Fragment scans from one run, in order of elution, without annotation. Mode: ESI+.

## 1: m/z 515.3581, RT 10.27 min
m/z: 515.357; 316.388; 253.109; 123.041; 443.050; 446.967; 147.003; 427.258; 85.032; 513.268; 474.033; 343.821; 361.082; 84.045; 443.982; 448.338; 513.341; 508.123; 513.391
intensity: 100; 10; 8; 6; 6; 6; 6; 6; 6; 6; 5; 5; 5; 5; 4; 4; 4; 4; 4

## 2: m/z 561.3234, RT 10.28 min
m/z: 561.321; 559.379; 559.517; 516.322; 559.573; 515.322; 310.310; 246.231; 90.976; 299.082; 121.106; 457.292; 484.826; 331.849; 458.283; 468.892; 558.417; 237.038; 415.234; 399.235; 519.031; 543.302
intensity: 100; 80; 80; 21; 11; 10; 10; 9; 8; 7; 7; 7; 7; 6; 6; 5; 5; 5; 5; 5; 5; 5

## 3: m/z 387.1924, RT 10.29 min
m/z: 385.254; 341.193; 133.082; 314.290; 309.192; 342.197; 385.184; 239.166
intensity: 100; 57; 25; 24; 22; 16; 12; 11

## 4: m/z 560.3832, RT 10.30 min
m/z: 560.387; 457.270; 310.310; 469.313; 558.444; 202.988; 503.288; 192.014; 429.278; 529.802; 557.825; 183.058; 458.278; 515.324; 540.031; 251.128; 194.103; 501.300; 516.304; 466.959; 394.086; 558.292
intensity: 100; 22; 22; 15; 15; 12; 12; 10; 10; 10; 10; 9; 9; 9; 9; 9; 8; 8; 8; 7; 7; 7

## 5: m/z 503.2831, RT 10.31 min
m/z: 503.285; 457.282; 437.255; 501.334; 291.241; 183.061; 458.439; 357.167; 501.378; 418.042; 432.961; 501.249; 229.203; 436.965; 133.102; 334.952; 277.066; 497.770
intensity: 100; 19; 10; 10; 9; 8; 8; 7; 6; 6; 6; 6; 6; 5; 5; 5; 5; 4

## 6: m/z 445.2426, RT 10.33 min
m/z: 445.238; 399.240; 443.302; 400.236; 404.958; 391.705; 442.279; 172.978; 341.213; 443.365; 311.181; 376.209; 361.100
intensity: 100; 28; 21; 14; 6; 5; 5; 5; 5; 4; 4; 4; 3

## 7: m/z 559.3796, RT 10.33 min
m/z: 559.383; 515.328; 557.419; 557.359; 149.064; 133.066; 245.123; 87.046; 557.529; 145.085; 271.107; 531.318; 457.286; 274.271; 555.720; 271.159; 556.424; 469.300; 421.232; 513.386; 529.589; 543.562
intensity: 100; 16; 15; 14; 12; 11; 9; 8; 7; 7; 7; 7; 6; 6; 6; 5; 5; 5; 5; 5; 5; 5

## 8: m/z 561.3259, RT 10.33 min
m/z: 559.385; 561.326; 559.515; 282.278; 516.319; 310.307; 412.261; 175.134; 453.754; 127.144; 99.116; 531.652; 546.672; 517.318; 140.046; 540.449; 303.240; 315.142; 533.334; 349.183; 485.237; 513.348
intensity: 100; 81; 43; 7; 7; 6; 5; 5; 5; 5; 5; 5; 4; 4; 4; 4; 3; 3; 3; 3; 3; 3

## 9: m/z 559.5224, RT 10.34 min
m/z: 559.524; 87.043; 515.314; 200.122; 261.170; 404.099; 557.388; 541.352; 556.509; 290.162; 299.154; 183.063; 399.241; 234.070; 373.201; 245.230; 81.028; 124.079; 226.950; 98.983; 289.125; 177.113
intensity: 100; 11; 10; 9; 9; 9; 8; 7; 7; 7; 6; 6; 6; 6; 6; 6; 5; 5; 5; 5; 5; 4

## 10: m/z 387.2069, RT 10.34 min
m/z: 341.190; 385.264; 341.148; 193.121; 134.091; 344.996; 355.084; 319.006; 223.131; 283.141; 342.187; 385.331
intensity: 100; 98; 51; 47; 44; 44; 44; 35; 33; 33; 32; 30

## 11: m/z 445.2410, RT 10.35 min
m/z: 445.243; 399.235; 443.297; 443.331; 167.065; 388.984; 243.942; 306.259; 279.974; 390.701; 354.217; 404.972; 400.233; 107.963; 376.998
intensity: 100; 24; 22; 15; 7; 6; 5; 5; 5; 5; 4; 4; 4; 4; 4

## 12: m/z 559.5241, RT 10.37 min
m/z: 559.518; 87.044; 516.325; 557.432; 203.124; 557.353; 225.216; 539.780; 202.165; 302.032; 515.334; 479.946; 556.366; 514.366; 556.541; 225.046; 406.970; 418.024; 195.099; 369.212; 473.277; 469.311
intensity: 100; 10; 6; 4; 4; 4; 3; 2; 2; 2; 2; 2; 2; 2; 2; 2; 2; 2; 2; 2; 2; 2

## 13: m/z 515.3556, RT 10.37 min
m/z: 515.356; 512.507; 282.980; 281.072; 219.799; 487.291; 265.920; 479.566; 469.247; 270.278; 448.156; 470.322; 460.814; 513.455; 499.502; 513.402
intensity: 100; 9; 8; 7; 6; 6; 6; 6; 5; 5; 5; 5; 5; 5; 4; 4

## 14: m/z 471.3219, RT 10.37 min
m/z: 95.010; 469.215; 90.981; 208.058; 468.423; 303.027; 89.063; 240.965; 468.541; 469.355; 468.371; 437.352; 201.052; 304.978; 426.280; 361.338
intensity: 100; 100; 97; 79; 76; 66; 61; 58; 58; 58; 55; 53; 47; 45; 45; 42

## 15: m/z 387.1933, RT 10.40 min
m/z: 385.256; 341.187; 299.150; 385.313; 342.191; 117.959; 283.158; 149.076; 317.208
intensity: 100; 46; 31; 30; 29; 25; 25; 17; 17

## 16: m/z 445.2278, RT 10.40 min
m/z: 443.333; 443.301; 399.227; 90.965; 401.019; 205.114; 206.895; 104.995; 218.924; 425.039; 250.187; 341.187; 339.312; 425.379; 443.037; 442.312
intensity: 100; 97; 74; 37; 33; 28; 25; 24; 22; 22; 19; 19; 19; 18; 16; 15

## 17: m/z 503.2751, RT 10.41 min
m/z: 457.281; 501.366; 333.018; 458.286; 500.356; 224.120; 273.094; 415.247; 157.172; 255.224; 305.028; 215.050; 287.150; 345.173; 334.976; 232.974; 399.233
intensity: 100; 82; 45; 44; 40; 38; 38; 35; 33; 33; 33; 31; 31; 31; 26; 22; 22

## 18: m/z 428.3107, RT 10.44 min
m/z: 218.181; 191.120; 208.907; 133.986; 207.101; 229.953; 80.949; 90.977; 190.903; 366.837; 386.963; 163.113; 235.798; 353.173
intensity: 100; 75; 72; 70; 58; 42; 36; 36; 36; 36; 36; 34; 34; 34

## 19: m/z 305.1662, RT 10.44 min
m/z: 303.140; 303.101; 274.151
intensity: 100; 64; 53

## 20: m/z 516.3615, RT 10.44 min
m/z: 516.361; 357.139; 277.808; 254.270; 471.294; 469.363; 315.188; 477.013; 309.198; 473.272; 514.540; 477.301; 133.085; 514.358
intensity: 100; 61; 53; 44; 44; 40; 37; 37; 33; 33; 33; 32; 28; 28

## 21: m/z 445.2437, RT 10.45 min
m/z: 445.241; 443.309; 399.234; 283.163; 183.061; 404.229; 443.240; 85.101; 174.065; 125.020; 161.095; 226.042; 89.057; 140.048; 299.053; 317.085; 322.170; 342.204; 400.373; 443.046
intensity: 100; 14; 9; 7; 6; 5; 5; 5; 5; 5; 5; 4; 4; 4; 4; 4; 4; 4; 3; 3

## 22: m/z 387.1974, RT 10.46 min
m/z: 387.199; 385.263; 385.238; 324.321; 216.923; 343.210; 329.166; 341.191; 117.086; 122.068
intensity: 100; 11; 11; 7; 5; 5; 5; 5; 4; 4

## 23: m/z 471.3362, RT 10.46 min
m/z: 185.160; 468.528; 331.189; 468.345; 147.122; 283.171; 116.993; 454.301; 95.084; 81.071; 97.028; 332.964; 469.491; 372.837; 469.229; 468.418
intensity: 100; 100; 97; 97; 94; 94; 89; 83; 78; 72; 67; 61; 58; 50; 50; 44

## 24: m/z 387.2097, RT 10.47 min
m/z: 385.254; 341.196; 385.287; 90.980; 318.998; 97.946; 381.458; 220.229; 168.076; 283.143; 385.180; 385.215; 320.984; 342.194
intensity: 100; 74; 55; 35; 34; 32; 31; 26; 23; 21; 21; 21; 19; 18

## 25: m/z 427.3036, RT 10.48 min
m/z: 427.305; 195.101; 145.019; 319.132; 113.051; 162.010; 425.445; 359.199; 385.755
intensity: 100; 5; 5; 5; 4; 4; 3; 3; 3

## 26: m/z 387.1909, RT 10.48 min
m/z: 385.253; 341.192; 90.056; 345.003; 175.043; 198.081; 385.299
intensity: 100; 44; 19; 15; 14; 13; 12

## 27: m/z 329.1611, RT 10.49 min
m/z: 209.188; 271.087; 162.002; 269.980; 91.980; 237.150; 268.266; 313.148; 327.239
intensity: 100; 100; 93; 93; 86; 79; 75; 75; 71

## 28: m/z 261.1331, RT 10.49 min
m/z: 261.130; 135.976; 128.061; 243.887
intensity: 100; 10; 7; 5

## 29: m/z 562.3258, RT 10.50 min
m/z: 559.515; 560.523; 559.382; 560.381; 562.333; 515.319; 457.274; 560.314; 559.192; 559.636; 80.031; 387.256; 310.307; 559.900; 195.101; 332.300; 282.224; 316.191; 558.444; 559.708; 99.116; 226.948
intensity: 100; 50; 15; 7; 6; 4; 3; 2; 2; 2; 2; 2; 2; 2; 2; 2; 1; 1; 1; 1; 1; 1

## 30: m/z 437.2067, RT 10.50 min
m/z: 98.985; 190.898; 87.043; 435.332; 117.001; 177.110; 429.999; 371.163; 435.226; 369.116; 394.960; 133.085; 380.995; 286.992; 390.220; 422.217; 158.968; 317.169; 369.185; 378.251; 396.965
intensity: 100; 14; 13; 12; 9; 7; 6; 6; 5; 5; 5; 5; 5; 4; 4; 4; 4; 4; 4; 4; 4

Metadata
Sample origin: Homo sapiens
Acquired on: maXis impact HD
Method: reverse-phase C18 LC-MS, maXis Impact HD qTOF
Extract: 90% ethanol-water
Material: stool (fecal swab)
Dataset: American Gut Phase 1 - Metabolomics
Accession: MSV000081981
